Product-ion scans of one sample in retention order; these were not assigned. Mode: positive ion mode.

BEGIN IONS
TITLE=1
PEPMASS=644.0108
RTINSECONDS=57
86.095 82
114.101 132
117.071 104
127.083 127
142.942 89
152.059 160
171.078 82
187.027 134
189.082 94
226.095 82
233.119 112
242.104 90
243.120 84
247.141 109
269.133 85
292.015 84
306.143 94
308.138 204
312.169 344
323.120 104
325.139 174
340.168 109
343.172 175
366.180 99
378.090 115
395.137 95
485.047 92
500.048 82
511.054 82
523.207 82
623.319 145
624.307 127
641.261 85
641.335 999
642.339 700
644.005 336
END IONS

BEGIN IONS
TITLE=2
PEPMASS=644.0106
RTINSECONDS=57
112.054 113
113.086 52
136.058 68
152.055 124
155.085 85
164.109 68
171.080 73
194.128 68
212.139 108
224.115 64
240.065 63
242.111 92
256.162 55
283.126 81
285.131 58
299.136 89
308.130 57
312.170 82
317.075 61
327.122 62
357.217 87
362.109 59
364.196 55
378.141 71
399.197 67
408.080 57
413.897 68
419.104 53
423.197 54
441.705 58
556.200 72
627.258 74
640.300 53
641.333 999
642.338 587
644.010 220
END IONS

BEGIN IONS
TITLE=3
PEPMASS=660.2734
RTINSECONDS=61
97.028 184
110.056 43
115.038 55
132.099 45
133.051 109
159.051 34
171.076 37
200.125 160
210.116 121
218.140 90
220.142 34
226.068 33
228.059 34
228.122 158
229.075 68
237.090 37
242.109 35
246.134 999
247.138 108
264.144 78
265.151 45
266.166 36
274.104 45
312.051 32
332.167 42
339.155 49
375.074 34
378.175 131
381.093 32
386.064 46
394.127 38
435.154 35
464.689 40
476.177 34
530.786 34
596.268 72
END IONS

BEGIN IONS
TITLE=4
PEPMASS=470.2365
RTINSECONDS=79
86.060 343
97.027 301
112.049 442
127.086 318
140.078 244
147.075 929
152.054 272
165.055 231
169.097 735
171.075 347
183.150 235
187.110 454
190.052 326
197.098 648
208.069 347
245.076 256
260.127 272
272.036 231
274.143 227
283.137 508
302.106 227
313.171 235
315.162 310
326.679 343
333.672 231
335.681 239
338.942 239
339.165 405
359.211 297
361.677 384
362.177 277
372.194 285
397.198 235
427.247 694
455.236 999
456.238 326
END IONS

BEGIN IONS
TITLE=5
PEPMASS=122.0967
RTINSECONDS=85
77.038 134
78.042 86
78.984 38
79.054 373
80.057 32
80.944 25
84.080 28
91.054 115
95.048 183
96.052 47
96.994 88
102.047 40
103.054 720
104.056 34
105.045 161
105.070 999
106.074 122
END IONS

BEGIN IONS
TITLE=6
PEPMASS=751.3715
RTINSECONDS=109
129.056 114
189.086 304
203.105 119
216.053 119
221.130 182
226.085 240
226.120 304
243.129 111
244.161 333
255.109 111
283.103 280
301.184 238
329.089 111
345.087 145
346.077 148
380.157 238
384.110 130
451.187 219
466.110 122
470.269 196
490.672 111
507.186 119
508.219 111
508.818 124
526.266 108
526.297 148
527.294 156
556.205 130
567.058 114
602.012 124
622.042 132
653.640 111
657.212 114
693.912 119
705.987 119
751.373 999
END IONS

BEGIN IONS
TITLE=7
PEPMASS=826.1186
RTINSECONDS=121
124.026 21
188.070 313
189.084 23
205.098 111
206.099 38
280.125 20
394.457 21
469.759 29
540.004 38
558.016 21
580.589 25
622.029 999
623.029 235
624.029 29
765.016 24
END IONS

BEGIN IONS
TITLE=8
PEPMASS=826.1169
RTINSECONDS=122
146.059 21
188.071 390
189.075 42
205.097 154
540.006 25
622.029 999
623.033 104
END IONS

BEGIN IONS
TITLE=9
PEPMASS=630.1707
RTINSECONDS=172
85.030 188
120.079 55
129.054 130
153.017 50
177.053 66
179.035 66
182.108 41
191.031 43
202.011 45
249.168 41
252.047 64
253.058 43
263.055 102
294.152 55
301.069 69
302.159 83
303.086 999
304.091 232
305.157 54
310.211 44
325.077 204
329.184 48
329.251 42
331.067 102
331.100 498
332.109 43
395.065 49
401.077 59
427.085 44
450.065 48
476.114 313
477.118 82
483.105 165
487.120 74
507.023 77
628.360 60
END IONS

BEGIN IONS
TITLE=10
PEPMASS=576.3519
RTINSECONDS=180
82.070 116
86.097 194
118.091 131
183.151 310
185.155 109
187.111 112
201.125 111
210.110 105
211.144 240
212.152 129
219.157 107
231.166 389
302.152 179
303.154 177
307.957 98
324.231 131
325.206 105
331.692 144
342.204 149
343.943 103
349.923 101
356.202 273
390.723 136
391.226 210
404.729 999
405.231 496
441.310 125
447.273 273
447.787 171
466.650 101
468.008 112
478.319 166
493.966 107
510.741 101
518.319 138
521.769 103
END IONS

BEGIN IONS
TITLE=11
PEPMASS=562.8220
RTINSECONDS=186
101.068 204
118.088 189
119.090 192
143.120 317
168.144 192
171.147 999
172.154 260
183.150 177
188.074 173
199.106 181
227.103 769
229.117 396
245.130 196
263.316 181
278.171 207
291.135 219
323.986 189
327.178 268
336.887 222
341.195 189
342.183 501
344.183 701
345.188 332
355.925 207
359.215 245
394.436 189
405.716 204
427.278 271
434.175 204
449.687 192
455.262 196
456.269 716
473.287 181
486.263 230
534.307 185
544.331 207
END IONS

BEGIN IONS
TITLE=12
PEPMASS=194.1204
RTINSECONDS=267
84.957 86
91.048 78
95.046 80
95.059 78
107.048 823
107.931 78
110.042 67
112.083 47
135.043 999
136.049 207
136.932 73
146.964 69
150.939 67
152.957 82
152.991 121
154.939 78
162.081 77
166.081 67
170.914 97
176.075 65
180.926 78
END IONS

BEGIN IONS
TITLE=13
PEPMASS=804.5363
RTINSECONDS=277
96.020 80
158.899 43
185.163 87
265.115 128
309.893 95
375.865 93
404.993 87
406.894 61
425.904 61
432.750 72
453.901 93
454.951 184
463.195 50
490.568 115
496.867 72
501.217 91
505.213 111
509.238 85
513.026 46
524.850 48
542.729 59
554.848 143
574.329 89
586.700 97
588.931 63
620.140 93
622.029 158
632.023 61
646.949 95
677.707 59
694.847 106
703.516 56
713.121 61
746.157 54
751.103 87
804.543 999
END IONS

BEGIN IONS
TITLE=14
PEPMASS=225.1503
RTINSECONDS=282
83.086 75
84.959 122
85.060 64
90.035 103
90.975 96
93.070 109
95.087 122
95.973 114
99.079 94
99.947 103
109.063 124
117.933 114
123.083 75
128.935 94
134.048 96
144.979 75
146.061 71
147.123 165
152.953 81
158.962 111
159.947 69
163.112 84
176.980 84
177.091 137
179.120 144
182.944 81
184.875 94
191.009 114
193.040 62
195.108 124
197.029 107
210.122 69
215.053 81
219.089 66
221.907 133
225.149 999
END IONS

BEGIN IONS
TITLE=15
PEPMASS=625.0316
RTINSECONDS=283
393.969 33
413.975 24
455.988 26
475.995 35
477.991 60
540.006 139
558.017 37
622.029 999
623.033 170
END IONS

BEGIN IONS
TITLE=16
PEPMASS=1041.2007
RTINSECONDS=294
355.264 321
356.269 103
373.275 615
374.280 187
391.284 67
428.775 29
437.279 32
437.777 35
605.901 21
614.406 25
614.899 43
623.410 158
623.906 125
624.411 67
632.413 999
632.915 791
633.416 294
633.916 112
634.418 58
634.907 34
781.549 22
799.572 74
800.565 34
817.583 248
818.588 138
819.589 55
820.589 24
836.556 88
837.058 69
837.526 48
838.052 41
838.529 29
855.529 676
856.533 362
857.529 76
858.531 27
END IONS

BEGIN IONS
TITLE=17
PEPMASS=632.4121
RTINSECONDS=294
199.148 27
227.142 21
245.155 54
319.244 31
337.253 60
355.264 999
356.267 291
357.271 44
373.275 239
374.278 75
410.260 34
428.269 21
429.232 24
431.276 119
432.280 37
447.241 144
448.245 56
465.252 282
466.260 90
483.263 71
END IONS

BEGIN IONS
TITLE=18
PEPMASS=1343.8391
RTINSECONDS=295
431.279 343
432.281 84
839.564 999
840.567 530
841.573 161
842.576 30
END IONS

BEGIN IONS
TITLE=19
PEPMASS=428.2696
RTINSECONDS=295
147.117 22
159.117 34
199.149 23
213.164 21
227.140 23
227.179 34
245.151 48
259.171 29
261.189 27
319.244 26
337.254 51
355.263 999
356.267 289
357.273 41
373.276 73
411.223 25
END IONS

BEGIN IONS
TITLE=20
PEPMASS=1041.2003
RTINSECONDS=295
349.166 31
355.263 295
356.266 162
373.275 627
374.275 82
391.287 191
422.234 33
431.273 33
437.266 57
437.775 74
605.399 54
614.403 106
623.407 257
623.917 131
624.412 51
632.412 999
632.916 626
633.417 313
633.914 69
634.413 76
642.420 33
781.548 34
799.570 94
800.576 36
817.583 264
818.589 167
819.589 48
836.538 58
837.062 86
837.533 101
838.075 56
838.620 36
855.528 763
856.527 279
857.549 95
858.556 31
END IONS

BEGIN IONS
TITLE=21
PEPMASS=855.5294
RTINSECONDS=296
86.096 25
107.085 33
171.107 26
179.075 29
312.143 29
336.279 38
356.271 43
431.277 55
432.289 45
441.213 27
445.253 40
446.259 32
447.245 476
448.246 119
449.284 30
451.206 27
453.253 93
465.186 39
465.253 999
466.255 229
483.264 141
484.247 27
485.260 31
600.370 34
621.315 27
624.382 27
633.879 27
641.729 27
646.321 27
651.403 40
651.891 60
685.313 31
724.029 27
781.202 32
786.498 42
855.527 968
END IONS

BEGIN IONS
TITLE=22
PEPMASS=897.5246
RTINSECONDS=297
80.946 24
136.076 26
200.139 23
245.820 21
355.267 76
356.266 34
430.921 22
431.274 195
432.276 57
446.718 22
449.260 41
453.225 31
453.265 107
489.235 999
490.237 336
491.182 29
491.230 269
492.238 121
494.261 26
571.360 25
651.884 20
673.866 23
692.387 33
697.407 27
855.532 46
856.564 32
857.534 21
858.571 32
861.585 24
878.525 21
897.522 37
END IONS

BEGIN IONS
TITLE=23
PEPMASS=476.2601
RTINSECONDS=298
159.022 40
159.116 45
159.983 50
194.125 52
223.012 40
227.144 43
249.172 41
254.209 58
261.933 44
337.262 100
352.319 62
355.263 999
356.267 500
357.287 43
358.695 44
368.954 49
374.002 51
399.044 45
401.767 45
411.214 40
412.224 48
425.201 45
429.222 44
430.237 64
431.272 47
432.281 200
435.258 40
445.193 43
447.236 348
448.248 157
450.233 45
456.750 44
465.207 76
465.254 492
466.257 132
469.253 47
END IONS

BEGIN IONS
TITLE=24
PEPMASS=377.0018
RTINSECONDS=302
104.018 65
108.090 64
115.959 106
134.930 96
136.119 72
159.112 78
186.131 85
188.150 133
190.901 64
193.095 107
199.155 125
200.160 152
201.171 142
212.155 94
214.171 127
228.185 122
232.133 64
239.039 74
240.884 75
246.029 103
249.914 65
254.160 70
255.203 100
260.182 81
274.185 65
277.773 67
280.873 70
292.963 72
309.936 75
331.223 117
338.250 107
345.111 74
356.264 999
356.357 71
357.274 125
358.267 117
END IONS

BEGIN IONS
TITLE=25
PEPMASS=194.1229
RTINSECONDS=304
77.039 87
92.903 75
107.048 345
117.036 52
117.072 52
135.044 999
136.051 172
168.101 66
170.918 78
170.943 56
172.949 52
194.119 146
END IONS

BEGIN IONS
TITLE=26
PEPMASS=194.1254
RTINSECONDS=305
77.037 74
79.051 41
81.067 70
83.929 56
99.007 83
107.049 562
108.053 102
118.919 79
121.086 61
131.932 66
131.949 45
135.044 999
136.046 190
136.930 65
147.032 79
149.110 138
150.934 88
150.951 61
160.948 54
165.906 101
168.918 90
169.989 92
185.984 83
188.972 47
END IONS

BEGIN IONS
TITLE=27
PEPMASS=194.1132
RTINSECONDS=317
99.003 93
99.987 74
107.049 805
108.081 89
109.059 86
111.944 81
118.922 77
118.945 93
128.021 93
131.919 48
135.044 999
136.047 115
136.985 81
150.067 79
150.940 86
168.981 69
177.911 72
188.926 69
189.093 67
194.115 283
END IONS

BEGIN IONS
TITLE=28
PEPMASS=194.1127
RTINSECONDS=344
76.930 78
79.053 82
84.938 104
84.960 202
90.903 98
95.051 87
98.058 113
107.049 747
109.107 74
114.923 96
118.921 130
121.039 119
122.061 61
131.947 85
135.044 999
135.098 109
136.051 161
136.918 119
161.846 50
179.081 70
184.929 89
END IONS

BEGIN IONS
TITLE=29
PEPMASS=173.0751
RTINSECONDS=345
80.993 105
81.065 99
83.049 122
84.957 74
85.938 99
86.093 107
86.973 105
90.902 999
90.976 110
92.900 316
94.974 84
100.990 140
108.911 94
114.014 51
114.931 71
126.971 74
131.928 298
140.954 117
148.897 89
END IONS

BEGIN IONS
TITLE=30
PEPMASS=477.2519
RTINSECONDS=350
130.998 69
135.122 69
136.009 87
153.128 81
161.132 69
180.936 83
203.010 117
207.061 152
255.165 77
255.218 89
260.967 129
266.838 91
275.872 69
283.155 63
302.981 85
303.873 85
310.127 71
322.861 75
326.974 81
329.176 87
337.280 257
350.179 69
389.284 67
395.221 225
413.233 121
418.802 73
423.048 71
431.253 491
432.263 77
434.257 67
436.335 73
449.259 999
450.268 192
451.257 164
467.228 111
467.275 59
END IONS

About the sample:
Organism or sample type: Bifidobacterium longum
MS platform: maXis
Study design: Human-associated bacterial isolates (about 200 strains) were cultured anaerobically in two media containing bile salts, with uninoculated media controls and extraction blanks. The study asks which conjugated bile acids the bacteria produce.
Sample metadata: medium: fecal culture medium with bile salts; time: 72 h anaerobic incubation; strain: Bifidobacterium longum subsp. longum 35B; material: bacterial culture; method: polar C18 reverse phase, positive ESI, maXis Q-ToF; extract: methanol
Project: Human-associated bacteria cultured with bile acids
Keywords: bacteria, cultures, bile acids, anaerobes, LC-MS/MS, metabolomics
Accession: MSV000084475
